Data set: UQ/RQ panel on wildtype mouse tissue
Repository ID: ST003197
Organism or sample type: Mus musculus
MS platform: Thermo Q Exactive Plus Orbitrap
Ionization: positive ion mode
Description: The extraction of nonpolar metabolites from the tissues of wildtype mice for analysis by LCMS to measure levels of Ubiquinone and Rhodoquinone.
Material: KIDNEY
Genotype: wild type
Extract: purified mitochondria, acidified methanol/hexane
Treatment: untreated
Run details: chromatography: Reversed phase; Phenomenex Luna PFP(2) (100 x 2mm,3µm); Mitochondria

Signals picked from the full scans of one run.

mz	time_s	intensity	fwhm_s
837.628	337	1.2e5	5
790.693	337	1.1e5	6
957.656	337	9.3e4	7
788.520	337	7.9e4	5
932.664	337	3.9e4	2
865.664	338	1.4e5	7
785.595	338	1.1e5	6
634.454	338	8.4e4	252
907.263	338	3.8e4	16
647.475	338	3.8e4	2
825.720	338	3.8e4	4
764.676	339	1.1e5	5
922.286	339	7.1e4	5
816.594	339	5.6e4	3
827.692	339	4.8e4	7
925.300	339	4.6e4	4
906.262	339	4.1e4	32
754.561	339	3.9e4	9
764.518	339	1.2e5	95
743.622	339	8.0e4	6
882.741	339	5.8e4	4
766.527	339	5.8e4	80
839.665	340	1.2e5	4
743.616	340	8.3e4	8
739.507	340	5.5e4	31
826.659	340	5.4e4	5
880.754	340	4.9e4	6
860.685	340	4.5e4	7
782.569	340	4.5e4	16
762.573	340	4.0e4	29
912.722	341	1.7e5	22
938.743	341	1.4e5	23
846.730	341	1.2e5	10
622.637	341	8.4e4	2
759.582	341	5.6e4	14
727.455	341	5.3e4	7
723.508	341	4.9e4	14
789.528	341	4.4e4	6
918.819	341	3.8e4	6
963.750	341	4.7e4	10
756.704	341	3.9e4	9
909.693	342	1.4e5	6
859.682	342	7.9e4	11
765.524	342	7.9e4	26
627.609	342	5.9e4	7
730.575	342	4.2e4	8
866.780	342	4.1e4	9
972.804	342	7.7e4	17
979.760	342	7.3e4	9
931.631	342	5.3e4	4
878.285	343	5.2e4	5
692.698	343	4.4e4	8
697.648	344	1.5e5	10
664.652	344	1.2e5	9
890.803	344	5.3e4	3
665.672	344	5.1e4	9
792.580	344	4.9e4	7
675.652	344	4.7e4	8
686.635	345	9.1e4	11
646.654	345	7.3e4	6
837.637	345	6.5e4	5
816.725	346	7.0e4	4
610.519	346	7.8e4	5
903.706	347	9.0e4	4
882.755	347	8.1e4	11
996.803	347	6.9e4	4
985.670	347	5.1e4	5
933.731	347	1.4e5	8
908.737	347	7.3e4	6
878.670	347	5.0e4	4
726.458	348	7.0e4	35
864.765	348	4.7e4	8
856.744	349	1.1e5	9
877.679	349	9.7e4	4
830.730	349	9.2e4	7
788.520	349	7.1e4	29
961.774	350	1.6e5	7
935.740	350	9.7e4	7
783.656	350	5.2e4	6
852.639	350	5.1e4	4
956.792	350	4.0e4	4
647.490	350	5.0e4	6
973.806	350	4.9e4	8
987.818	350	4.1e4	6
907.729	351	1.2e5	12
771.608	351	5.5e4	7
932.678	351	4.5e4	4
993.712	352	1.8e5	9
983.674	352	1.4e5	8
955.757	352	1.2e5	6
975.718	352	7.9e4	3
925.331	352	4.1e4	8
664.655	352	4.0e4	9
623.506	352	3.8e4	11
906.717	352	5.6e4	7
789.524	352	3.9e4	28
890.656	353	1.7e5	4
940.743	354	1.5e5	9
758.588	354	4.7e4	10
800.243	354	1.7e5	6
909.748	354	1.4e5	25
786.256	354	9.3e4	5
765.208	354	6.4e4	5
759.512	354	5.2e4	7
809.236	354	4.4e4	5
633.463	354	4.1e4	27
909.759	355	1.4e5	4
757.934	355	6.1e4	2
758.937	355	5.1e4	5
758.512	355	5.6e4	7
785.606	355	4.5e4	9
895.196	355	4.4e4	9
759.448	355	4.0e4	6
636.667	356	9.1e4	6
600.507	356	8.8e4	5
901.352	356	7.4e4	5
908.226	356	5.0e4	5
674.424	356	4.7e4	6
760.453	356	4.7e4	6
621.432	356	4.4e4	60
788.631	356	4.3e4	10
677.480	356	4.0e4	33
772.516	357	1.1e5	27
902.093	357	8.0e4	7
971.711	357	7.9e4	9
674.431	357	4.8e4	7
714.589	357	4.5e4	12
882.184	357	4.4e4	8
827.722	357	1.1e5	10
890.807	357	5.1e4	4
631.634	357	4.3e4	4
900.765	358	1.7e5	9
902.018	358	8.1e4	6
856.667	358	5.5e4	4
987.690	358	4.4e4	7
742.615	358	4.3e4	12
853.732	358	1.8e5	10
857.692	358	6.0e4	6
605.423	358	4.9e4	122
635.459	358	4.7e4	61
875.989	358	4.6e4	6
644.605	358	4.6e4	14
616.466	358	4.1e4	76
601.523	359	8.3e4	7
643.613	359	6.0e4	17
649.444	359	4.0e4	11
876.060	360	4.7e4	6
814.641	361	1.3e5	9
855.755	361	5.8e4	4
875.355	361	4.5e4	9
933.661	361	1.6e5	11
612.558	361	1.3e5	18
910.737	361	7.0e4	5
766.688	361	6.5e4	7
874.761	361	5.6e4	6
700.662	361	4.4e4	11
787.615	362	1.1e5	34
965.765	363	5.3e4	5
794.641	363	1.4e5	6
947.765	363	7.0e4	12
678.680	363	6.0e4	16
827.735	363	4.0e4	5
841.674	364	1.2e5	9
818.609	364	9.2e4	6
993.723	364	9.1e4	6
972.796	364	8.9e4	5
752.641	364	6.7e4	6
613.563	364	6.4e4	19
745.632	364	5.3e4	6
753.658	364	4.3e4	6
692.616	364	4.1e4	18
915.720	365	1.4e5	9
765.526	365	5.6e4	47
642.601	365	5.4e4	23
957.764	365	4.9e4	7
815.668	365	5.6e4	3
725.680	365	5.1e4	11
782.570	365	4.4e4	9
974.820	366	7.0e4	7
987.699	366	4.4e4	6
626.578	366	4.2e4	23
961.777	366	6.3e4	6
786.494	368	5.5e4	10
667.614	369	6.2e4	27
727.695	369	4.7e4	10
957.569	369	4.5e4	7
884.780	369	1.4e5	10
965.609	369	1.0e5	9
931.729	369	9.8e4	5
885.389	369	7.0e4	4
885.316	369	6.9e4	6
781.608	369	6.0e4	6
825.697	369	4.5e4	5
659.506	369	4.2e4	7
782.586	369	4.1e4	4
671.500	369	3.9e4	7
966.612	370	1.7e5	7
967.601	370	1.2e5	7
908.751	370	1.1e5	12
892.147	370	8.7e4	6
910.759	370	6.6e4	11
771.619	370	5.9e4	5
713.540	370	5.6e4	6
603.442	370	5.5e4	9
797.623	370	5.1e4	2
916.744	371	8.5e4	15
956.586	371	5.9e4	6
952.736	371	5.8e4	6
959.703	371	4.2e4	2
655.608	371	4.9e4	35
858.760	372	1.5e5	10
853.662	372	9.3e4	6
646.619	372	5.0e4	20
832.744	373	6.6e4	8
932.711	373	4.8e4	4
833.593	373	4.4e4	10
819.606	373	3.9e4	16
636.587	373	8.8e4	14
813.660	373	7.8e4	14
705.595	373	6.7e4	7
794.498	373	4.9e4	17
812.671	374	1.6e5	12
926.765	374	7.6e4	4
957.754	374	7.1e4	9
827.649	374	5.8e4	4
806.728	374	4.9e4	10
995.728	375	1.4e5	8
810.671	375	8.0e4	7
794.511	375	4.2e4	4
778.592	375	4.0e4	9
985.691	376	1.1e5	8
785.673	376	6.7e4	7
649.621	376	4.0e4	4
951.809	376	7.4e4	3
938.769	376	5.0e4	2
934.706	376	3.9e4	9
908.727	377	4.9e4	4
833.743	377	4.1e4	6
623.504	377	5.1e4	9
959.672	378	5.0e4	6
862.705	379	1.6e5	7
914.743	379	7.0e4	10
909.710	379	1.1e5	8
739.696	379	9.7e4	8
942.761	379	9.0e4	10
951.818	379	8.4e4	7
982.829	379	4.8e4	6
608.604	379	4.4e4	15
909.234	379	3.9e4	6
988.711	380	6.3e4	8
961.690	381	1.7e5	14
981.847	381	7.9e4	5
683.432	381	4.6e4	44
911.224	381	3.8e4	7
904.113	382	9.6e4	7
910.221	382	7.2e4	7
964.694	382	5.5e4	5
676.444	382	5.2e4	11
932.744	382	5.0e4	7
612.576	382	4.8e4	7
989.722	382	4.2e4	12
898.210	382	7.3e4	7
904.366	382	6.4e4	5
906.250	382	4.5e4	12
904.231	382	4.4e4	10
968.819	382	4.0e4	4
897.206	383	7.4e4	8
940.799	383	5.6e4	6
649.445	383	4.8e4	16
737.534	383	3.9e4	19
772.277	384	7.0e4	5
914.779	384	6.1e4	13
952.812	384	5.6e4	5
750.523	384	4.4e4	61
858.748	384	4.2e4	3
773.519	384	8.0e4	82
938.730	384	6.0e4	10
634.633	384	5.5e4	14
792.598	384	4.3e4	8
905.227	384	4.0e4	7
600.509	385	1.6e5	7
849.778	385	1.3e5	8
884.201	385	7.2e4	8
650.437	385	6.5e4	11
952.299	385	5.5e4	5
871.202	385	5.0e4	4
873.120	385	4.8e4	7
762.572	385	4.5e4	60
688.524	385	4.1e4	17
873.051	385	3.9e4	5
911.727	385	1.7e5	31
878.080	385	1.1e5	9
877.442	385	8.5e4	10
636.601	385	8.4e4	9
647.461	385	6.5e4	10
964.709	385	4.9e4	4
723.500	385	4.4e4	7
829.730	386	1.5e5	8
877.370	386	1.2e5	9
912.742	386	1.1e5	14
878.002	386	8.3e4	10
885.205	386	6.9e4	8
876.780	386	6.7e4	7
618.628	386	6.5e4	26
871.719	387	1.1e5	14
872.203	387	5.0e4	5
852.048	387	4.7e4	9
644.498	387	5.6e4	231
633.456	387	4.9e4	29
639.410	387	4.8e4	96
935.686	388	1.6e5	18
936.676	388	1.2e5	12
810.673	388	7.5e4	4
938.699	388	6.0e4	4
859.709	388	5.5e4	3
625.395	388	5.1e4	101
628.603	388	4.6e4	26
887.686	388	4.1e4	4
937.709	388	1.1e5	21
810.695	388	9.3e4	5
954.755	388	6.7e4	18
823.762	388	5.9e4	6
940.755	388	4.2e4	5
928.736	389	1.3e5	19
795.746	389	1.1e5	5
939.738	389	7.3e4	13
891.703	389	5.0e4	8
654.604	389	1.0e5	33
914.765	389	5.1e4	10
859.714	390	4.0e4	5
815.653	391	1.7e5	8
813.651	391	4.6e4	6
967.776	391	5.8e4	7
950.822	392	1.8e5	13
941.753	392	1.7e5	9
636.588	392	9.4e4	8
773.670	393	7.3e4	7
968.796	393	4.1e4	8
915.741	393	1.6e5	10
958.770	394	7.3e4	7
624.596	394	6.9e4	27
646.613	394	6.5e4	12
694.634	394	1.4e5	30
944.739	394	4.9e4	6
612.590	394	4.1e4	9
984.795	394	3.8e4	8
797.625	394	3.8e4	40
723.507	395	4.6e4	55
833.584	395	4.1e4	10
682.635	396	1.5e5	24
787.609	396	4.7e4	10
997.752	397	9.7e4	17
912.811	398	9.7e4	6
913.791	399	7.3e4	6
664.624	399	1.8e5	19
726.460	399	6.7e4	28
880.642	399	5.3e4	5
914.807	399	4.3e4	5
684.651	399	4.2e4	20
959.733	400	1.1e5	7
949.701	400	8.2e4	8
875.698	401	6.7e4	9
951.687	401	4.7e4	6
833.568	402	5.1e4	5
636.637	402	4.7e4	14
938.721	402	4.0e4	6
640.592	404	9.1e4	75
633.449	404	3.9e4	20
808.739	404	3.9e4	7
829.673	404	8.1e4	7
976.852	404	3.8e4	4
876.713	405	1.7e5	6
652.630	405	8.9e4	20
832.570	405	4.9e4	11
654.641	405	4.1e4	9
649.633	405	9.5e4	37
727.459	405	5.7e4	106
839.229	405	5.3e4	7
883.250	406	1.3e5	9
884.251	406	1.2e5	9
944.767	406	5.7e4	10
950.827	407	1.8e5	8
833.578	407	6.2e4	8
989.715	409	5.2e4	12
983.270	409	5.1e4	34
914.733	409	4.1e4	7
963.714	410	1.8e5	11
990.734	410	9.1e4	11
991.725	410	6.1e4	11
667.643	411	1.8e5	25
912.718	411	9.1e4	12
940.748	411	5.2e4	13
679.483	411	4.8e4	17
912.228	411	4.3e4	5
738.512	411	3.9e4	11
935.742	411	3.8e4	4
982.871	412	1.1e5	6
906.128	412	8.2e4	5
906.252	412	7.9e4	17
652.648	412	4.5e4	12
